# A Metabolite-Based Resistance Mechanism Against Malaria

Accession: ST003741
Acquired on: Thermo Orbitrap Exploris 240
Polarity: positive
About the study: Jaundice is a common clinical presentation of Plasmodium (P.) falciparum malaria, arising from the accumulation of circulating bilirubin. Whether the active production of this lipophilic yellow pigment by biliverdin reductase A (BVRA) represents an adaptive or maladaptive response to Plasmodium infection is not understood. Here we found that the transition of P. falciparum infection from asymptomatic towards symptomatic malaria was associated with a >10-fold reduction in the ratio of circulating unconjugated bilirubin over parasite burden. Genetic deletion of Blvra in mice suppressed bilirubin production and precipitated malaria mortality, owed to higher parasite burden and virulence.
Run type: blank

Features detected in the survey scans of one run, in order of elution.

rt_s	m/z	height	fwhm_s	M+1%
94	142.159	4.8e4	5	-
94	166.086	4.8e4	5	-
94	200.200	4.7e4	4	-
94	180.138	4.2e4	3	-
94	225.159	4.0e4	3	-
94	96.044	3.8e4	5	-
94	318.227	3.7e4	4	-
94	244.227	3.3e4	6	-
94	272.185	3.3e4	5	-
94	201.159	3.2e4	6	-
94	204.087	2.7e4	283	-
94	221.114	2.5e4	98	-
94	172.169	2.5e4	16	-
94	362.253	2.3e4	12	-
94	199.119	2.3e4	31	-
94	114.055	2.2e4	67	-
94	200.164	2.1e4	19	-
94	236.164	1.9e4	4	-
94	199.144	1.8e4	6	-
94	290.196	1.8e4	26	-
94	212.164	1.8e4	71	-
94	304.211	1.7e4	32	-
94	186.112	1.4e4	11	-
94	214.180	1.4e4	233	-
94	109.101	1.2e4	44	-
94	187.107	1.1e4	33	-
94	410.347	9.8e3	24	-
95	178.122	5.8e4	5	-
95	128.143	4.5e4	6	-
95	244.190	4.0e4	232	-
95	226.180	3.3e4	266	-
95	85.074	2.6e4	7	-
95	72.044	2.5e4	161	-
95	180.102	1.8e4	60	-
95	215.175	1.6e4	18	-
95	268.104	1.4e4	88	-
95	198.185	1.4e4	219	-
95	440.357	1.1e4	60	-
95	182.117	1.1e4	6	-
96	184.169	9.5e4	4	-
96	138.091	2.9e4	15	-
96	284.910	1.6e4	33	-
96	174.185	1.4e4	6	-
96	161.969	9.2e3	18	-
97	176.128	4.5e4	6	-
97	111.020	2.8e4	71	-
98	346.222	5.7e4	5	-
98	412.290	9.6e3	9	-
98	179.063	9.3e3	9	-
99	124.075	2.0e4	13	-
99	243.182	1.6e4	38	-
99	446.259	1.3e4	8	-
99	299.182	1.1e4	22	-
99	142.122	1.1e4	11	-
100	121.039	6.3e4	5	-
100	276.195	2.0e4	250	-
100	263.081	1.4e4	21	-
100	273.253	1.0e4	7	-
101	334.222	4.7e4	6	-
101	229.199	2.5e4	152	-
101	171.138	1.9e4	288	-
101	127.072	1.0e4	34	-
101	178.035	9.9e3	17	-
101	502.315	9.2e3	11	-
102	188.164	5.4e4	7	-
102	149.118	3.4e4	5	-
102	96.068	2.7e4	7	-
102	332.320	1.5e4	10	-
102	402.212	1.3e4	5	-
102	416.373	1.2e4	26	-
102	85.039	1.0e4	7	-
102	351.329	1.0e4	17	-
102	274.164	9.5e3	6	-
103	230.175	1.3e4	230	-
104	348.238	9.5e3	11	-
104	402.233	2.1e4	13	-
105	396.331	1.2e4	12	-
105	211.144	9.9e3	8	-
106	210.135	1.7e4	73	-
106	103.131	1.3e4	30	-
106	179.118	1.1e4	20	-
106	174.112	1.1e4	12	-
107	112.087	6.5e4	6	-
107	88.112	5.0e4	7	-
107	267.172	2.3e4	278	-
107	84.055	1.3e4	20	-
107	116.082	1.2e4	11	-
107	177.113	1.1e4	46	-
108	156.113	1.6e4	83	-
108	253.164	1.4e4	21	-
108	710.517	1.0e4	16	-
108	601.470	1.0e4	19	-
109	420.331	3.5e4	307	-
109	168.065	2.1e4	14	-
110	358.207	4.3e4	13	-
110	209.201	9.8e3	20	-
110	121.087	9.1e3	14	-
111	118.122	7.0e4	7	-
111	208.154	3.5e4	10	-
111	146.154	3.0e4	8	-
111	227.127	1.3e4	81	-
111	394.345	1.2e4	72	-
111	133.105	1.2e4	61	-
111	312.326	1.1e4	94	-
111	229.271	1.1e4	40	-
112	332.318	2.0e4	23	-
113	166.122	1.0e4	9	-
113	197.103	1.0e4	15	-
113	314.217	9.4e3	7	-
113	213.159	9.2e3	72	-
114	156.138	1.6e4	15	-
114	168.069	9.7e3	32	-
115	211.144	9.9e3	11	-
116	332.317	1.9e4	7	-
116	546.373	1.2e4	25	-
116	365.345	1.1e4	81	-
116	398.274	9.7e3	13	-
117	663.452	3.3e4	259	-
117	498.399	1.1e4	15	-
117	422.347	9.3e3	9	-
118	133.076	1.7e4	6	-
118	210.112	1.5e4	47	-
119	342.211	1.9e4	19	-
119	393.297	1.1e4	42	-
119	86.073	1.1e4	5	-
120	314.180	8.5e4	13	16
120	126.102	6.8e4	9	-
120	145.133	1.6e4	94	-
120	197.103	1.2e4	7	-
120	98.079	1.1e4	11	-
120	161.969	9.7e3	30	-
121	568.386	1.2e4	6	-
121	184.180	9.2e3	13	-
122	319.136	2.6e4	11	-
122	297.154	1.9e4	11	-
122	340.232	1.0e4	10	-
122	448.362	9.2e3	11	-
123	256.263	2.2e4	241	-
123	394.342	1.6e4	64	-
123	186.148	1.2e4	123	-
123	500.378	1.1e4	64	-
123	351.329	1.0e4	50	-
123	169.097	9.6e3	20	-
124	324.238	1.1e4	77	-
125	90.976	1.1e4	154	-
125	356.264	1.1e4	15	-
126	153.091	1.5e4	140	-
126	273.167	1.0e4	15	-
126	274.165	9.9e3	20	-
127	338.341	2.6e4	235	-
127	722.507	1.3e4	169	-
127	176.952	1.1e4	15	-
127	179.063	1.0e4	6	-
127	832.238	9.5e3	6	-
127	207.159	9.4e3	13	-
128	332.318	1.7e4	19	-
128	284.331	1.0e4	69	-
129	246.206	7.0e4	11	14
129	135.103	4.6e4	9	-
129	248.149	9.4e3	6	-
130	174.149	1.3e4	16	-
130	184.133	1.1e4	18	-
131	282.279	2.8e4	223	-
131	452.321	3.4e4	324	-
131	237.169	1.5e4	283	-
131	141.958	1.1e4	16	-
131	688.519	1.0e4	40	-
131	255.159	9.4e3	19	-
131	91.006	9.2e3	7	-
132	253.128	3.7e4	14	-
132	383.330	9.3e3	9	-
133	275.110	7.3e4	14	-
133	121.076	5.0e4	10	-
133	142.122	1.1e4	25	-
133	318.190	1.0e4	15	-
134	298.185	4.3e4	24	-
135	113.071	9.4e4	7	-
135	86.079	9.3e4	8	-
135	103.086	8.3e4	4	-
135	99.055	7.8e4	7	-
135	259.122	5.8e4	197	-
135	112.087	5.0e4	7	-
135	122.071	5.0e4	8	-
135	156.076	4.6e4	8	-
135	270.154	4.4e4	14	-
135	153.113	4.0e4	9	-
135	84.044	3.6e4	273	-
135	119.081	3.3e4	5	-
135	167.092	1.5e4	7	-
135	149.082	1.4e4	6	-
135	284.294	1.3e4	261	-
135	185.128	1.0e4	53	-
135	477.309	1.0e4	24	-
135	433.283	1.0e4	43	-
135	168.076	9.2e3	20	-
136	163.098	2.1e4	10	-
136	170.092	1.3e4	8	-
136	176.105	1.2e4	7	-
136	181.108	1.0e4	12	-
137	274.141	2.7e4	192	-
137	291.084	1.3e4	11	-
138	319.284	2.5e4	288	-
138	99.074	2.4e4	9	-
138	72.068	1.4e4	6	-
138	394.316	1.0e4	19	-
139	141.066	1.2e4	9	-
140	166.097	1.2e4	16	-
141	299.182	1.5e4	34	-
141	333.299	1.1e4	153	-
141	385.298	1.1e4	98	-
141	152.107	1.1e4	11	-
141	402.233	1.0e4	30	-
141	225.196	9.1e3	9	-
142	139.050	1.0e5	9	-
142	332.320	1.6e4	19	-
142	179.063	9.4e3	36	-
143	210.111	1.2e4	18	-
143	211.144	9.2e3	46	-
144	464.357	1.9e4	246	-
144	327.007	1.3e4	254	-
144	541.449	1.2e4	174	-
144	281.195	1.1e4	76	-
144	131.081	8.6e4	6	-
144	393.338	8.4e4	68	-
144	81.044	5.6e4	5	-
144	253.164	1.6e4	112	-
144	832.238	9.7e3	25	-
144	76.075	9.4e3	34	-
145	283.274	9.1e3	6	-
146	340.232	1.0e4	31	-
146	141.958	9.9e3	11	-
147	287.146	1.4e4	67	-
147	175.090	9.9e3	9	-
148	312.237	1.0e4	167	-
148	233.913	1.0e4	13	-
149	408.331	1.1e4	173	-
149	498.399	1.0e4	13	-
149	273.167	9.9e3	24	-
149	314.268	9.6e3	45	-
149	447.342	9.6e3	26	-
150	210.112	1.2e4	23	-
150	438.342	1.2e4	12	-
150	121.087	1.1e4	15	-
150	360.237	1.0e4	17	-
150	128.107	9.7e3	19	-
150	186.112	9.6e3	67	-
151	86.079	9.3e4	6	-
151	126.102	9.3e4	6	-
151	246.206	8.6e4	14	-
151	103.086	6.7e4	5	-
151	144.076	1.2e4	14	-
151	312.253	9.9e3	18	-
151	296.206	9.6e3	15	-
152	81.044	6.6e4	5	-
152	113.071	4.5e4	4	-
152	178.159	1.9e4	122	-
152	178.035	1.1e4	165	-
152	686.199	1.1e4	54	-
152	524.862	1.0e4	12	-
152	452.357	9.6e3	11	-
153	332.318	2.0e4	43	-
153	585.373	1.3e4	27	-
153	179.118	1.2e4	34	-
153	229.271	1.2e4	31	-
153	528.409	9.5e3	7	-
153	304.310	9.2e3	14	-
154	247.209	1.5e4	11	-
154	342.211	9.8e3	13	-
155	234.221	1.2e4	198	-
155	502.849	1.1e4	12	-
155	448.362	1.0e4	28	-
156	137.045	6.7e4	13	-
156	214.143	1.1e4	54	-
156	260.126	1.2e4	125	-
156	354.248	1.1e4	55	-
156	356.264	1.1e4	30	-
156	453.324	9.2e3	11	-
157	314.217	9.5e3	43	-
158	644.493	2.2e4	17	-
158	332.341	1.7e4	18	-
158	615.486	1.3e4	62	-
158	601.470	1.2e4	13	-
158	440.357	1.2e4	129	-
158	702.534	1.0e4	11	-
158	344.242	1.0e4	7	-
158	410.347	9.5e3	76	-
158	296.206	9.2e3	9	-
159	231.083	5.1e4	10	-
159	159.157	2.0e4	18	-
159	513.418	1.8e4	250	-
159	169.133	1.2e4	84	-
159	296.170	9.3e3	22	-
160	218.155	2.4e4	6	-
160	161.133	1.5e4	13	-
160	118.125	1.5e4	4	-
160	253.128	9.2e3	6	-
161	87.091	9.8e4	3	-
161	162.129	7.7e4	13	-
161	392.373	1.0e4	29	-
162	209.101	3.7e4	12	-
163	234.150	5.4e4	8	20
163	302.196	4.1e4	18	-
163	254.159	3.0e4	18	-
163	332.318	1.7e4	24	-
163	134.114	1.2e4	8	-
163	142.122	1.2e4	202	-
163	204.120	9.2e3	6	-
164	170.092	1.4e4	34	-
164	399.250	1.0e4	44	-
164	376.232	9.1e3	22	-
165	160.114	8.6e4	10	-
165	128.082	1.8e4	17	-
165	233.154	1.3e4	7	-
165	178.124	1.1e4	6	-
166	126.102	7.1e4	5	-
166	113.071	6.5e4	4	-
166	159.117	1.5e4	10	-
166	72.068	1.4e4	7	-
167	102.074	1.1e4	62	-
167	167.092	1.1e4	7	-
168	149.082	1.2e4	14	-
168	146.081	1.6e4	175	-
169	346.222	1.3e4	24	-
169	318.190	1.1e4	20	-
170	177.951	1.1e4	74	-
170	360.237	9.8e3	7	-
171	332.344	1.9e4	105	-
171	664.456	1.8e4	170	-
171	302.213	1.4e4	10	-
171	256.227	1.1e4	27	-
171	284.187	9.7e3	65	-
171	345.133	9.6e3	18	-
171	161.969	9.6e3	29	-
172	344.207	1.4e4	74	-
174	183.100	1.0e4	15	-
174	272.185	9.3e3	7	-
175	202.174	4.1e4	15	-
175	218.978	9.7e3	17	-
175	124.058	9.6e3	12	-
176	163.123	5.4e4	18	-
176	300.182	2.9e4	57	-
176	297.242	9.2e3	16	-
177	156.076	4.1e4	4	-
177	163.097	2.9e4	4	-
177	179.092	2.7e4	6	-
177	99.074	2.5e4	11	-
177	130.097	1.6e4	44	-
177	206.913	1.2e4	132	-
177	263.081	1.2e4	18	-
177	116.082	1.0e4	17	-
177	340.232	1.0e4	17	-
177	168.076	9.5e3	8	-
177	383.330	9.4e3	19	-
178	210.112	1.2e4	48	-
178	167.092	1.2e4	5	-
178	179.063	9.8e3	29	-
178	144.076	9.7e3	7	-
179	174.131	5.2e4	284	-
179	202.172	1.8e4	15	-
179	288.157	1.6e4	194	-
179	832.239	9.3e3	31	-
180	202.184	5.4e4	7	-
180	245.190	4.8e4	18	-
180	681.482	3.3e4	255	-
180	247.190	2.3e4	18	-
180	202.187	1.9e4	10	-
180	394.345	1.1e4	9	-
180	209.153	1.1e4	5	-
180	247.134	1.0e4	9	-
180	197.128	9.9e3	28	-
180	484.383	9.2e3	17	-
180	289.197	9.1e3	12	-
181	332.318	1.9e4	18	-
181	177.113	1.2e4	66	-
181	327.201	1.1e4	6	-
181	255.159	1.0e4	42	-
181	186.112	9.7e3	12	-
181	128.107	9.3e3	19	-
181	721.505	2.2e4	164	-
181	172.115	1.2e4	136	-
181	224.128	1.1e4	8	-
181	438.342	1.0e4	63	-
181	500.378	1.0e4	103	-
181	274.164	9.9e3	21	-
181	426.269	9.4e3	19	-
181	120.055	9.2e3	21	-
182	203.177	1.7e4	17	-
182	290.193	1.5e4	15	-
182	174.127	9.5e3	24	-
183	183.099	9.2e3	28	-
184	81.044	9.3e4	6	-
184	84.063	2.0e4	154	-
184	546.373	1.3e4	52	-
185	153.113	6.8e4	5	-
185	112.087	5.5e4	6	-
185	122.071	5.1e4	6	-
185	156.076	4.5e4	4	-
185	163.097	3.6e4	5	-
185	86.073	2.2e4	12	-
185	204.187	2.2e4	17	-
